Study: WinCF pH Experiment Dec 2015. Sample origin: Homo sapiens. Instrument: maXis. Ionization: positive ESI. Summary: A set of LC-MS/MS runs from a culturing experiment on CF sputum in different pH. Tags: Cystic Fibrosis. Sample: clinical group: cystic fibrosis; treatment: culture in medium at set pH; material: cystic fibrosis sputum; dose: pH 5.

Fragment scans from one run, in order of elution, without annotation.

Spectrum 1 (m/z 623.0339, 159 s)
126.0552 [30], 128.1056 [28], 153.0553 [31], 184.1031 [29], 308.9433 [36], 373.1544 [28], 385.0133 [28], 452.0553 [28], 462.8418 [28], 492.6939 [28], 540.0005 [100], 558.0108 [29], 620.6377 [29], 623.0299 [100]

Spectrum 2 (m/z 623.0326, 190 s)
187.1037 [40], 228.9786 [41], 283.1423 [43], 375.9589 [49], 415.9824 [48], 472.2637 [48], 477.9882 [68], 503.9428 [48], 523.9561 [42], 527.1325 [51], 540.0011 [100], 541.0201 [41], 546.2067 [42], 623.0270 [91]

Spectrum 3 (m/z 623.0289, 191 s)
120.0815 [30], 136.0642 [23], 223.0582 [20], 274.9271 [22], 357.1699 [22], 403.0253 [20], 423.1897 [21], 437.1790 [19], 463.1537 [21], 505.1796 [23], 539.9996 [47], 540.3544 [30], 620.4539 [20], 623.0334 [100]

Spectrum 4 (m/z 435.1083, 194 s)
129.1001 [33], 136.0607 [100], 137.0682 [13], 202.0950 [14], 216.0849 [19], 221.0824 [13], 227.1234 [13], 229.1682 [16], 272.1195 [13], 292.0761 [13], 335.1441 [14], 342.1936 [13], 350.0229 [15], 417.6993 [13]

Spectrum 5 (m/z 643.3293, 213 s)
106.0490 [10], 144.0742 [8], 207.1079 [7], 217.0749 [9], 229.1528 [100], 286.1375 [10], 302.1013 [11], 309.1386 [11], 340.1885 [9], 367.2325 [8], 387.1830 [9], 397.1728 [14], 415.1833 [13], 582.2831 [8]

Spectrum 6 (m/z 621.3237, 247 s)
120.0794 [34], 136.0748 [32], 143.1172 [35], 189.1213 [38], 199.1808 [38], 234.1636 [32], 263.1001 [53], 286.1361 [67], 320.1223 [100], 387.1986 [46], 399.2146 [38], 405.2110 [73], 433.2080 [77], 501.1133 [29]

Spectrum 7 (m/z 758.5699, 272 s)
141.1166 [15], 158.9969 [14], 184.0708 [100], 185.0795 [13], 186.0501 [12], 204.0923 [13], 231.0619 [13], 296.8552 [11], 300.2764 [12], 430.1746 [13], 498.1093 [11], 591.7571 [14], 624.0989 [13], 651.7981 [13]

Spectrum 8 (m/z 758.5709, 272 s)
127.0884 [10], 138.0938 [12], 172.9802 [10], 184.0718 [100], 185.0707 [10], 189.0284 [11], 254.1448 [10], 274.0963 [10], 294.1728 [11], 394.2107 [12], 523.1240 [11], 546.2999 [10], 562.2709 [11], 599.2573 [10]

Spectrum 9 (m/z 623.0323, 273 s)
116.0727 [43], 125.1018 [42], 182.0776 [59], 207.1195 [47], 217.1278 [50], 279.0896 [44], 291.9438 [49], 332.1268 [41], 405.9963 [45], 431.0782 [47], 470.2141 [49], 520.2272 [45], 540.0030 [83], 623.0291 [100]

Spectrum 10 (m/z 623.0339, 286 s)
126.0663 [47], 135.0044 [36], 152.0681 [34], 270.9141 [37], 308.1889 [36], 335.1987 [36], 388.3789 [44], 455.9817 [43], 475.9820 [39], 476.0104 [39], 478.0023 [39], 540.0040 [46], 541.0064 [38], 623.0282 [100]

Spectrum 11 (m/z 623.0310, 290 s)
187.1443 [47], 210.1975 [32], 215.1344 [33], 262.1773 [33], 294.8889 [39], 301.1725 [31], 368.3502 [30], 417.8574 [36], 437.1955 [41], 526.1149 [31], 540.0001 [50], 559.0198 [47], 566.1443 [33], 623.0317 [100]

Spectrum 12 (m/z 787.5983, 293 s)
146.0086 [8], 146.9831 [7], 184.0723 [100], 185.0772 [12], 209.1125 [9], 417.1468 [7], 438.1924 [11], 548.7928 [7], 590.8966 [7], 602.5217 [7], 605.5551 [13], 607.8130 [10], 785.6046 [9], 785.9946 [8]

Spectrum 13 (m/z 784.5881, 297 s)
103.1218 [12], 104.1153 [12], 124.9973 [15], 129.1020 [11], 184.0717 [100], 199.1050 [13], 213.0404 [11], 217.1161 [13], 302.1534 [12], 380.0831 [12], 394.2185 [12], 405.2715 [17], 535.8265 [12], 671.0826 [12]

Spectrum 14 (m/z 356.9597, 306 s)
105.0343 [53], 107.0875 [7], 120.0186 [13], 121.0254 [10], 138.0286 [12], 161.1701 [8], 168.9941 [100], 169.9968 [25], 170.9926 [8], 195.0803 [20], 198.1022 [9], 217.0927 [8], 272.2805 [8], 306.9654 [8]

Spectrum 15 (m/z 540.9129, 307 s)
152.9997 [26], 200.9531 [12], 202.9501 [14], 210.0659 [16], 352.9471 [96], 353.9483 [31], 354.9443 [100], 355.9436 [27], 379.0313 [90], 380.0325 [15], 381.0289 [56], 382.0343 [14], 538.9127 [29], 540.9108 [44]

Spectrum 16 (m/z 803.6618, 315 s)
123.1154 [10], 151.1479 [9], 177.1093 [12], 184.0725 [100], 211.1355 [11], 243.1584 [10], 266.1809 [14], 332.2428 [10], 389.2768 [10], 404.2078 [11], 460.8895 [10], 463.0258 [13], 554.6907 [10], 618.0898 [11]

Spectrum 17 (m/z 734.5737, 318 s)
145.0997 [14], 183.0552 [11], 184.0738 [100], 204.1178 [13], 298.9001 [12], 300.1696 [12], 319.2408 [11], 350.9420 [10], 378.2751 [13], 406.2204 [10], 437.1966 [17], 500.8549 [12], 595.6273 [13], 601.2538 [11]

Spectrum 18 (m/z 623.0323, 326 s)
204.0328 [48], 255.1568 [56], 308.9328 [51], 311.2082 [57], 312.0082 [87], 335.1661 [55], 351.1584 [50], 355.2193 [49], 365.2630 [53], 419.0048 [59], 461.1584 [52], 480.8871 [72], 500.9755 [66], 540.0024 [100]

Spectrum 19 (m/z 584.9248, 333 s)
110.0722 [13], 132.1039 [20], 168.9931 [100], 169.1092 [13], 170.0022 [14], 279.2325 [14], 304.2131 [13], 353.2140 [13], 354.9619 [70], 356.9594 [47], 357.9605 [18], 381.0322 [15], 438.1943 [13], 540.9154 [14]

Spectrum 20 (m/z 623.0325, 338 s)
104.1051 [24], 178.0284 [24], 190.9656 [21], 279.1891 [27], 283.2745 [24], 348.9897 [27], 381.2660 [20], 396.2814 [20], 412.0024 [25], 437.1904 [36], 446.9133 [21], 540.0103 [27], 587.1769 [22], 623.0305 [100]

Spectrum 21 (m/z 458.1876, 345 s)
119.0883 [5], 120.0861 [6], 137.1355 [5], 147.1110 [6], 174.9757 [6], 273.1407 [6], 319.1918 [67], 320.1976 [18], 322.2296 [8], 337.2037 [100], 338.2074 [17], 340.2001 [6], 355.2163 [17], 356.2222 [7]

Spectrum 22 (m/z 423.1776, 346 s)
114.0917 [7], 135.1154 [11], 142.9388 [100], 144.9343 [15], 161.9484 [9], 167.0475 [7], 171.1108 [7], 185.1052 [8], 260.1186 [7], 261.1681 [6], 335.1918 [7], 344.2306 [9], 356.2881 [7], 379.1887 [7]

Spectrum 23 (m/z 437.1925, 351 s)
123.1154 [20], 131.0724 [15], 138.0963 [14], 182.0455 [18], 210.0884 [15], 219.1627 [15], 227.1386 [13], 229.1003 [13], 251.1590 [14], 337.1016 [14], 337.2027 [20], 355.2448 [16], 409.1510 [15], 437.1930 [100]

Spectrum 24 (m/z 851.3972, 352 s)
120.0817 [12], 184.0725 [29], 265.1830 [11], 281.1459 [11], 303.2448 [11], 338.2121 [13], 349.2575 [12], 434.9587 [17], 437.1903 [100], 438.1947 [18], 439.2070 [20], 450.7125 [14], 476.2775 [12], 600.1680 [12]

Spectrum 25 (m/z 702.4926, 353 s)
184.0705 [84], 184.1194 [12], 288.2873 [100], 289.2928 [21], 304.2837 [12], 313.0979 [12], 337.1076 [15], 339.2921 [12], 392.1455 [11], 417.1433 [12], 473.1590 [10], 522.9244 [10], 564.5289 [11], 605.3463 [13]

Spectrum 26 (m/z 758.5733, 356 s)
146.9855 [7], 184.0710 [100], 185.0742 [12], 204.0838 [14], 215.1317 [10], 249.0994 [8], 277.1898 [8], 313.2664 [8], 327.3366 [8], 332.1448 [8], 337.0976 [20], 437.1939 [10], 558.2357 [9], 715.3298 [8]

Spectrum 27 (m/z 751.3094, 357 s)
184.0721 [18], 185.0754 [9], 185.1295 [9], 265.2444 [9], 337.1024 [21], 385.1147 [8], 409.1882 [8], 437.1926 [100], 438.1990 [47], 439.2006 [10], 453.1891 [10], 455.2987 [12], 474.3139 [8], 499.0995 [8]

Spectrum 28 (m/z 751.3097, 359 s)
184.0713 [17], 186.1344 [5], 251.1180 [5], 303.2396 [8], 310.2726 [7], 312.1207 [5], 324.1938 [5], 337.1034 [8], 362.2603 [4], 390.2974 [5], 437.1929 [100], 438.1983 [22], 439.2051 [7], 453.1744 [5]

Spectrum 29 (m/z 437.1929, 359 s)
95.0484 [4], 111.0735 [4], 156.9831 [4], 169.0493 [5], 172.9515 [5], 188.9957 [4], 207.1597 [4], 303.1194 [12], 304.1230 [7], 345.1717 [5], 365.3695 [4], 396.1354 [4], 427.1828 [5], 437.1914 [100]

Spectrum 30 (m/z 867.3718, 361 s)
437.1960 [4], 453.1082 [2], 453.1663 [100], 454.1158 [3], 454.1697 [18], 455.1713 [11], 455.2952 [3], 456.1682 [3]

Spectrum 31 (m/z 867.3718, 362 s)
147.1133 [3], 184.0734 [2], 313.2876 [3], 437.1929 [4], 440.9115 [3], 453.1666 [100], 453.2382 [2], 454.1689 [24], 454.2452 [3], 455.1669 [13], 456.1709 [2], 596.1226 [2], 649.9574 [2], 826.8230 [2]

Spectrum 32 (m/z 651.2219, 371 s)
103.1258 [5], 129.1043 [5], 163.0785 [6], 184.0722 [6], 270.2014 [8], 337.1031 [100], 338.1070 [16], 339.1141 [12], 354.0923 [5], 355.2117 [6], 369.1943 [5], 395.1822 [6], 437.1917 [7], 649.4593 [6]

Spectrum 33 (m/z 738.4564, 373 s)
184.0695 [27], 185.0733 [7], 204.0879 [10], 237.2155 [7], 319.3013 [6], 324.2534 [10], 337.1036 [8], 365.1338 [6], 404.6755 [7], 437.1925 [100], 438.1967 [29], 439.1868 [22], 679.5756 [6], 736.5555 [7]

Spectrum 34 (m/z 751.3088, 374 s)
184.0691 [3], 337.1019 [34], 338.1083 [7], 437.1925 [100], 438.1944 [21], 439.1956 [5]

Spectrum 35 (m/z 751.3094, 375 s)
183.8278 [4], 184.0682 [7], 185.0773 [5], 269.2249 [4], 337.1028 [90], 337.1613 [6], 338.1050 [16], 397.1245 [4], 437.1913 [100], 438.1953 [42], 439.1949 [13], 439.2238 [4], 453.1628 [4], 520.8525 [4]

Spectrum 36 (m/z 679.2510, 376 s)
139.0507 [7], 147.0824 [7], 159.1146 [7], 231.2128 [7], 329.1694 [7], 337.1021 [48], 339.1589 [8], 361.2312 [6], 365.0915 [7], 365.1325 [100], 365.2198 [8], 366.1451 [11], 437.1931 [10], 590.5773 [7]

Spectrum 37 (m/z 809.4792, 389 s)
184.0721 [65], 208.0016 [16], 329.2564 [11], 339.2862 [12], 395.2765 [57], 396.2824 [23], 397.1883 [8], 437.1908 [100], 438.1885 [16], 459.2648 [8], 495.3493 [8], 552.5051 [15], 620.5583 [8], 769.6677 [10]

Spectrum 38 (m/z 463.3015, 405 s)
105.0707 [15], 137.1353 [15], 159.1197 [17], 165.0569 [14], 181.0302 [13], 184.0749 [18], 186.0854 [18], 241.9694 [13], 244.1264 [14], 288.9420 [15], 292.2952 [33], 356.2014 [16], 444.3450 [13], 463.3024 [100]

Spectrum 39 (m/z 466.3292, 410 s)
98.9846 [15], 122.0948 [21], 128.1079 [15], 173.0167 [19], 186.1210 [15], 188.1004 [16], 293.2088 [16], 293.3013 [18], 327.2867 [100], 328.2886 [33], 365.1242 [18], 463.3085 [38], 464.3013 [27], 464.3572 [18]

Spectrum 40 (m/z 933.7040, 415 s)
138.0519 [3], 184.0688 [3], 204.0859 [5], 321.2419 [5], 337.1970 [8], 339.1903 [11], 343.2249 [6], 355.2153 [13], 635.4551 [100], 635.5394 [6], 636.4600 [52], 637.4576 [10], 638.3128 [5], 639.3026 [6]

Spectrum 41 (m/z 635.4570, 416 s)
184.0727 [13], 273.2296 [11], 291.2269 [16], 321.2433 [17], 337.2035 [29], 339.1884 [13], 351.1811 [11], 355.2133 [43], 356.2171 [20], 365.1338 [100], 366.1372 [29], 525.1708 [11], 581.2464 [16], 635.4612 [12]

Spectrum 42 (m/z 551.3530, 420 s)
104.1113 [12], 184.0358 [16], 184.0721 [38], 207.9918 [14], 255.1570 [12], 272.2643 [13], 277.2199 [20], 313.0663 [13], 321.2289 [16], 326.1656 [15], 389.7715 [13], 443.3531 [16], 536.4623 [13], 551.3549 [100]

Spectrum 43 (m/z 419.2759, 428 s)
129.0891 [12], 136.9307 [7], 142.0582 [11], 155.0119 [7], 157.0654 [7], 184.0698 [7], 200.0975 [8], 224.9718 [7], 293.1397 [7], 294.1346 [6], 300.1184 [8], 339.2127 [11], 402.3638 [7], 419.2763 [100]

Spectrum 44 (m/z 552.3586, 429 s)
95.0852 [6], 107.0834 [7], 133.0829 [11], 184.0720 [11], 185.0763 [7], 193.9885 [7], 277.2180 [7], 281.1826 [6], 339.2350 [6], 341.1248 [7], 370.3391 [10], 498.4872 [7], 548.5515 [7], 552.3578 [100]

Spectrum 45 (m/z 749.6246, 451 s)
97.1059 [3], 125.0041 [4], 168.0626 [4], 184.0721 [100], 185.0754 [14], 186.0753 [5], 203.1723 [4], 204.0865 [3], 307.3015 [5], 361.2722 [22], 362.2716 [3], 392.2910 [4], 605.5475 [11], 606.5530 [7]

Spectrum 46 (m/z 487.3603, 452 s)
91.0545 [9], 129.0872 [9], 133.1064 [10], 143.9957 [10], 184.0725 [12], 257.1677 [9], 263.0895 [10], 268.2901 [9], 282.3271 [9], 301.1428 [14], 312.9396 [11], 319.0814 [10], 329.2928 [12], 487.3585 [100]

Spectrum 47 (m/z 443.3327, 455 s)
162.9433 [8], 165.1159 [8], 184.0709 [12], 184.1275 [9], 185.0918 [9], 185.1489 [8], 273.1670 [10], 287.2351 [8], 337.2076 [8], 340.2882 [9], 350.7155 [10], 351.7586 [8], 441.3156 [12], 443.3339 [100]

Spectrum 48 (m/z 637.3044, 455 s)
133.0599 [17], 184.0770 [21], 337.2275 [22], 337.2623 [17], 339.2854 [23], 343.2130 [18], 351.1735 [25], 355.2090 [20], 393.0865 [20], 422.2790 [18], 469.1332 [20], 581.2413 [100], 582.2450 [24], 637.3024 [26]

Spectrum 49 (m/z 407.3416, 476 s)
109.1025 [4], 125.0018 [6], 134.9999 [4], 160.8567 [4], 183.0581 [4], 184.0732 [28], 264.2660 [18], 265.2670 [8], 266.2737 [6], 295.1916 [4], 331.3160 [4], 337.2121 [7], 405.4080 [4], 407.3401 [100]

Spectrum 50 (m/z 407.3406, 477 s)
124.9982 [6], 168.0923 [4], 184.0718 [42], 195.1243 [5], 207.1283 [4], 227.2106 [4], 258.1570 [4], 264.2661 [34], 265.2690 [7], 331.2076 [7], 390.1837 [5], 393.3551 [4], 405.2988 [5], 407.3408 [100]

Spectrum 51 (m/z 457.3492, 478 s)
124.9974 [11], 128.0720 [12], 171.1355 [16], 174.1461 [57], 201.1091 [14], 209.0065 [12], 214.0952 [12], 215.0941 [12], 216.1303 [18], 325.3058 [13], 326.3092 [32], 327.2435 [13], 379.3164 [14], 457.3477 [100]

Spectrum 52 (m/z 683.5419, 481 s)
184.0722 [14], 229.1895 [5], 264.2741 [7], 313.1611 [5], 338.2705 [5], 350.2601 [5], 351.2444 [5], 352.2396 [7], 353.2639 [100], 354.2657 [18], 355.2229 [5], 386.2627 [5], 437.2544 [5], 452.1908 [5]

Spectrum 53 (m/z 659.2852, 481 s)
125.0862 [13], 127.1265 [15], 128.0651 [13], 184.0710 [13], 191.1168 [12], 264.2665 [19], 265.2800 [15], 330.1913 [15], 394.0883 [13], 553.2635 [14], 583.2487 [15], 628.9207 [12], 644.5207 [11], 659.2849 [100]

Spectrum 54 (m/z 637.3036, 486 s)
184.0721 [9], 240.0563 [8], 271.2352 [8], 283.1060 [8], 292.0969 [8], 369.2100 [8], 393.0838 [13], 469.1106 [9], 525.1835 [10], 526.1833 [10], 581.2386 [100], 582.2484 [35], 583.2419 [8], 637.3049 [31]

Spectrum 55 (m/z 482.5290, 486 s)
163.1422 [14], 173.0170 [12], 182.1985 [14], 221.1182 [12], 230.2464 [19], 231.0502 [13], 242.1398 [12], 254.2810 [17], 258.2768 [12], 286.3228 [16], 442.2612 [13], 451.3712 [14], 464.5172 [30], 482.5270 [100]

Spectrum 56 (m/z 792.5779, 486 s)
124.0790 [2], 184.0723 [100], 185.0748 [13], 186.0753 [5], 352.2747 [3], 605.5502 [28], 606.5562 [10], 607.5552 [2], 611.5347 [2], 651.5321 [2], 733.5112 [2], 788.6002 [4], 789.6238 [2], 790.6208 [2]

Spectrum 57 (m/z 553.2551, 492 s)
99.0827 [7], 119.0857 [15], 184.0684 [9], 201.1190 [6], 286.3064 [7], 308.3293 [6], 313.2004 [6], 357.2485 [9], 379.2784 [7], 409.3605 [8], 410.3789 [12], 419.1798 [11], 420.1825 [8], 553.2561 [100]

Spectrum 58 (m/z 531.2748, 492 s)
107.0907 [7], 109.1027 [9], 119.0851 [100], 120.0880 [25], 129.0527 [11], 133.0643 [28], 135.0836 [15], 183.1230 [9], 195.1729 [7], 203.0859 [7], 248.7331 [12], 263.1234 [23], 381.4223 [7], 490.3680 [9]

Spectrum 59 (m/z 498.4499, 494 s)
129.0902 [10], 143.1052 [10], 184.0706 [10], 213.1483 [8], 215.0477 [16], 240.2631 [10], 254.2802 [100], 255.2872 [18], 271.1886 [29], 272.2912 [27], 321.2161 [9], 340.7729 [13], 375.3782 [9], 496.5428 [30]

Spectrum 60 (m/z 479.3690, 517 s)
116.0578 [31], 240.2628 [29], 241.1479 [31], 254.2807 [77], 254.3172 [28], 258.2723 [42], 339.2183 [30], 339.2882 [36], 417.3055 [48], 419.3492 [100], 464.5142 [78], 477.3224 [40], 477.3692 [29], 479.3623 [73]

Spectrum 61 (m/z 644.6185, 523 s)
118.0866 [6], 184.0690 [5], 240.1549 [6], 284.2935 [15], 285.2981 [13], 286.3072 [100], 287.1281 [6], 287.1946 [5], 287.3116 [20], 287.3496 [5], 339.2109 [5], 363.2373 [5], 419.3469 [5], 642.9276 [6]

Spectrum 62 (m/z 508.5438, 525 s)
102.0670 [6], 139.1427 [6], 140.1410 [5], 184.0750 [7], 254.2850 [9], 256.2635 [8], 267.1590 [6], 268.2955 [6], 281.1430 [7], 282.3159 [13], 284.2903 [9], 310.3502 [6], 423.1215 [6], 508.5429 [100]

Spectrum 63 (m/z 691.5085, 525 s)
138.0550 [13], 184.0717 [100], 185.0712 [10], 204.0824 [13], 279.1433 [8], 319.1494 [7], 333.2734 [8], 334.2685 [10], 335.2614 [7], 409.2603 [12], 439.2944 [9], 536.4979 [7], 689.5582 [8], 691.5151 [27]

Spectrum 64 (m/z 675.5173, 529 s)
135.1214 [6], 147.1208 [6], 166.0958 [7], 177.0949 [7], 179.1392 [6], 184.0709 [18], 301.2181 [6], 321.2354 [15], 338.2786 [6], 377.2621 [6], 396.3415 [7], 400.3567 [6], 535.5251 [7], 675.5159 [100]

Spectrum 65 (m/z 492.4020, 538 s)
111.1198 [8], 159.1128 [8], 169.1044 [8], 175.1234 [7], 184.0712 [9], 195.0980 [7], 258.2565 [7], 331.2154 [7], 361.1906 [8], 373.4052 [11], 402.1931 [8], 432.3186 [7], 472.5030 [8], 492.4026 [100]

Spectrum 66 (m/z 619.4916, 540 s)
144.0747 [23], 173.1308 [17], 184.0754 [19], 271.2095 [17], 279.1169 [26], 291.2283 [20], 319.2170 [15], 321.2345 [20], 337.2665 [29], 339.2470 [19], 361.2780 [14], 464.3412 [16], 617.4619 [19], 619.4920 [100]

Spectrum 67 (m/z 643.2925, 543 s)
161.1301 [8], 173.1217 [6], 258.2694 [6], 273.2134 [6], 299.2482 [7], 333.2042 [7], 352.1993 [6], 460.1781 [8], 495.3064 [6], 517.3398 [6], 518.5070 [8], 554.3270 [7], 641.4173 [10], 643.2912 [100]

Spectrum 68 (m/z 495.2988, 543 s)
113.0538 [6], 133.0807 [6], 244.2606 [13], 254.2435 [10], 254.2808 [16], 258.2862 [6], 268.2965 [11], 295.0811 [7], 424.3696 [7], 478.5325 [9], 492.4008 [56], 493.4084 [36], 493.5023 [12], 495.2983 [100]

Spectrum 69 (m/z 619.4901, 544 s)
184.0730 [21], 209.1102 [19], 213.1628 [17], 223.0504 [44], 271.2037 [23], 279.1103 [43], 321.2373 [24], 336.1812 [22], 339.2452 [19], 453.1344 [20], 509.1848 [59], 565.2391 [17], 617.5119 [22], 619.4880 [100]

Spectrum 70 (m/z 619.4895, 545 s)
193.0393 [16], 215.1405 [16], 271.2034 [24], 272.2069 [15], 279.1143 [42], 321.2348 [37], 335.1709 [18], 397.0568 [13], 453.1198 [19], 509.1845 [57], 510.1857 [14], 540.0029 [15], 565.2441 [15], 619.4879 [100]

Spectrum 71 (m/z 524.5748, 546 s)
150.1358 [12], 174.1461 [11], 184.0714 [18], 197.2279 [12], 241.2070 [12], 255.2449 [22], 267.1441 [13], 268.2964 [16], 272.2910 [26], 282.3121 [30], 311.2931 [13], 383.3622 [12], 522.5944 [25], 524.5778 [100]

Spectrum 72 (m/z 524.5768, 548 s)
141.0675 [16], 252.2697 [15], 254.2819 [20], 255.2433 [18], 268.2982 [22], 282.2744 [22], 282.3120 [21], 286.3120 [23], 464.5157 [17], 491.8838 [15], 506.5635 [27], 522.4029 [17], 522.5930 [33], 524.5768 [100]

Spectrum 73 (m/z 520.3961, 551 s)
160.0444 [12], 175.1497 [13], 218.1138 [11], 254.2466 [100], 255.2524 [16], 256.2542 [19], 268.1703 [11], 282.3111 [17], 357.2615 [11], 505.5927 [12], 517.3718 [18], 517.4215 [11], 517.4712 [11], 520.3965 [49]

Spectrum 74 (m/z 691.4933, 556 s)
125.0020 [7], 134.1031 [7], 155.0194 [8], 170.0880 [6], 184.0727 [100], 185.0785 [9], 239.2380 [6], 249.1125 [6], 325.2765 [5], 350.2357 [6], 392.2679 [6], 491.4606 [5], 548.4963 [8], 689.5025 [6]

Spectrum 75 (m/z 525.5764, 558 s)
137.0961 [25], 138.0894 [28], 146.9979 [28], 268.2980 [48], 272.2930 [32], 283.3237 [40], 284.2614 [26], 464.5182 [38], 465.5264 [29], 483.5531 [27], 506.5591 [43], 508.5734 [26], 523.6015 [32], 525.5740 [100]

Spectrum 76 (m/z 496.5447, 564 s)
172.1202 [12], 174.1377 [12], 189.1063 [18], 244.2610 [29], 254.2448 [100], 254.2857 [16], 255.2510 [25], 268.3026 [18], 272.2547 [42], 272.2939 [21], 400.8028 [11], 433.3264 [16], 479.1982 [10], 496.5462 [85]

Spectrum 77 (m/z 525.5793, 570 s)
95.0893 [20], 132.1002 [20], 254.2862 [22], 269.2423 [18], 270.2769 [46], 272.2924 [24], 283.2593 [57], 284.2620 [16], 296.2879 [16], 506.5598 [23], 522.5959 [28], 523.4155 [18], 523.5953 [48], 525.5777 [100]

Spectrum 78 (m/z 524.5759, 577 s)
240.2324 [10], 254.2844 [13], 255.2394 [13], 268.2958 [14], 270.2767 [91], 271.2814 [17], 283.2600 [95], 284.2662 [12], 286.3067 [13], 323.2063 [27], 506.5629 [16], 507.5706 [14], 522.5969 [39], 524.5750 [100]

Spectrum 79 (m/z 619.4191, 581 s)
106.0472 [14], 109.1005 [15], 110.0744 [16], 138.0543 [14], 264.2697 [21], 317.2519 [16], 499.3591 [22], 559.3951 [24], 559.4381 [26], 560.3940 [19], 560.4360 [19], 561.4481 [34], 617.4391 [24], 619.4201 [100]

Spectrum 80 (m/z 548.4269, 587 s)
247.1399 [17], 282.2762 [100], 283.2715 [38], 475.2954 [16], 480.4409 [16], 487.3724 [18], 488.3731 [31], 489.3848 [27], 492.5508 [16], 508.5443 [26], 509.5530 [33], 545.4268 [20], 545.4863 [21], 548.4255 [93]

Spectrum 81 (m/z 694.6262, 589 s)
125.0730 [11], 165.0776 [12], 165.1287 [13], 184.0700 [100], 254.2545 [12], 269.1212 [14], 284.2560 [12], 299.3235 [14], 514.4674 [11], 550.5214 [17], 551.5148 [27], 552.5161 [15], 638.4485 [14], 694.6224 [41]

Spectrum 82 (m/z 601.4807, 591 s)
97.1022 [3], 105.0772 [4], 184.2034 [4], 284.1845 [4], 303.2274 [14], 304.3005 [3], 321.0630 [4], 321.2384 [96], 322.2455 [9], 323.2359 [4], 598.4639 [6], 598.5875 [5], 599.3951 [4], 601.4807 [100]

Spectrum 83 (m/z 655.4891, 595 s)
111.1193 [18], 119.0824 [32], 124.0890 [17], 163.1435 [20], 263.2385 [39], 282.2772 [19], 337.2711 [100], 338.2761 [48], 339.2847 [17], 355.2818 [25], 368.3928 [22], 617.5127 [35], 618.5172 [34], 655.4913 [96]

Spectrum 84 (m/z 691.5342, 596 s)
114.0683 [10], 140.0843 [12], 184.0701 [97], 211.2136 [16], 313.2775 [11], 391.2798 [13], 438.5032 [19], 503.3143 [17], 530.5342 [11], 550.5162 [100], 551.5115 [45], 551.5209 [29], 552.5214 [18], 689.6791 [11]

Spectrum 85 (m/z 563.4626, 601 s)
282.3107 [76], 296.2920 [35], 352.3265 [19], 405.3371 [19], 501.3828 [26], 501.4248 [20], 502.4272 [31], 503.4369 [80], 504.4378 [20], 520.5779 [49], 521.3406 [20], 561.4147 [28], 561.4480 [27], 563.4610 [100]

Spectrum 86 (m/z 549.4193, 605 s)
267.1542 [23], 282.2783 [100], 283.2722 [32], 322.1974 [24], 433.3247 [21], 487.3819 [22], 487.3932 [23], 488.3741 [26], 489.3855 [30], 492.5485 [63], 508.5421 [88], 547.3915 [21], 547.4277 [36], 549.4200 [30]

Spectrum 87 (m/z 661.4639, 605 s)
164.0089 [17], 177.1120 [27], 292.2257 [19], 341.2640 [19], 539.5695 [17], 541.4294 [24], 601.4504 [19], 603.4520 [19], 657.4945 [27], 658.5103 [27], 658.6190 [21], 659.6123 [19], 659.6683 [18], 661.4621 [100]

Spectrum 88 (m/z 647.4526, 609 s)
109.1022 [7], 252.2670 [12], 264.2663 [100], 265.2699 [16], 282.2770 [18], 527.4058 [7], 587.4253 [14], 587.4603 [8], 588.4381 [6], 589.4835 [7], 630.6210 [10], 644.6095 [13], 645.4701 [10], 647.4525 [49]

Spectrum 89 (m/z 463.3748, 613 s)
109.1005 [68], 123.0383 [93], 125.0819 [63], 139.1214 [73], 171.1335 [59], 173.1294 [59], 179.0716 [58], 226.2538 [100], 257.1869 [59], 319.2164 [65], 401.3993 [59], 405.2239 [59], 448.4297 [61], 463.3802 [92]

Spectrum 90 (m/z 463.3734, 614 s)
97.0296 [59], 109.1047 [86], 147.0918 [86], 154.0876 [60], 205.1162 [59], 227.2436 [63], 251.1244 [82], 283.2975 [60], 307.1609 [61], 319.2342 [72], 415.3103 [62], 415.3792 [83], 416.3562 [61], 461.4783 [100]

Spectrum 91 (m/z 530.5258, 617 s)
105.0031 [18], 140.0891 [9], 146.0305 [8], 192.0993 [8], 235.2023 [9], 236.2401 [10], 391.3941 [11], 411.3899 [10], 471.1591 [9], 473.3469 [16], 491.4420 [8], 514.3996 [8], 528.5424 [23], 530.5269 [100]
